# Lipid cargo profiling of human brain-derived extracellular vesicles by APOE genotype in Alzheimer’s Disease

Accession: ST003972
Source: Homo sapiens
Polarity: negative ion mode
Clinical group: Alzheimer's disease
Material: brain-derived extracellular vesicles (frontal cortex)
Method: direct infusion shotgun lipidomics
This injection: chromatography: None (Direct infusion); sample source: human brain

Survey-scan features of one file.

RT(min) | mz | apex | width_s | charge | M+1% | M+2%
0.03 | 882.515 | 1.6e5 | 10 | - | - | -
0.03 | 644.504 | 1.3e5 | 7 | - | - | -
0.03 | 694.958 | 1.3e5 | 5 | - | - | -
0.03 | 804.940 | 1.3e5 | 15 | - | - | -
0.05 | 834.531 | 3.1e6 | 96 | - | - | -
0.05 | 835.535 | 2.7e6 | 91 | - | - | -
0.05 | 760.514 | 7.1e5 | 95 | - | - | -
0.05 | 840.578 | 3.3e5 | 63 | - | - | -
0.05 | 744.557 | 3.3e5 | 51 | - | - | -
0.05 | 716.525 | 3.1e5 | 30 | - | - | -
0.05 | 738.542 | 2.4e5 | 33 | - | - | -
0.05 | 701.533 | 1.8e5 | 24 | - | - | -
0.06 | 766.540 | 5.8e5 | 63 | - | - | -
0.06 | 673.482 | 3.5e5 | 95 | - | - | -
0.06 | 875.660 | 2.1e5 | 19 | - | - | -
0.06 | 877.675 | 2.0e5 | 12 | - | - | -
0.06 | 728.562 | 1.9e5 | 24 | 1 | 43 | -
0.06 | 752.562 | 1.4e5 | 10 | - | - | -
0.09 | 975.924 | 1.6e5 | 16 | - | - | -
0.09 | 754.943 | 1.5e5 | 10 | - | - | -
0.10 | 925.928 | 1.9e5 | 15 | - | - | -
0.10 | 954.930 | 1.7e5 | 12 | - | - | -
0.10 | 794.549 | 7.5e6 | 71 | 1 | 48 | 28
0.10 | 768.533 | 3.8e6 | 63 | 1 | 43 | 29
0.10 | 765.570 | 3.6e6 | 47 | 1 | 45 | 28
0.10 | 822.581 | 1.4e6 | 30 | 1 | 45 | -
0.10 | 860.640 | 1.3e6 | 48 | 1 | 55 | -
0.10 | 844.645 | 1.1e6 | 63 | 1 | 52 | 27
0.10 | 628.545 | 1.1e6 | 71 | - | - | -
0.10 | 863.659 | 8.7e5 | 30 | - | - | -
0.10 | 766.518 | 7.7e5 | 71 | 1 | 46 | -
0.10 | 747.520 | 7.7e5 | 71 | - | - | -
0.10 | 603.514 | 7.5e5 | 72 | - | - | -
0.10 | 737.538 | 6.3e5 | 48 | - | - | -
0.10 | 849.644 | 6.1e5 | 50 | - | - | -
0.10 | 793.601 | 5.7e5 | 71 | 1 | 55 | 33
0.10 | 750.546 | 5.2e5 | 48 | 1 | 51 | -
0.10 | 700.530 | 4.6e5 | 39 | - | - | -
0.10 | 792.533 | 4.0e5 | 71 | 1 | 45 | -
0.10 | 816.533 | 3.9e5 | 71 | - | - | -
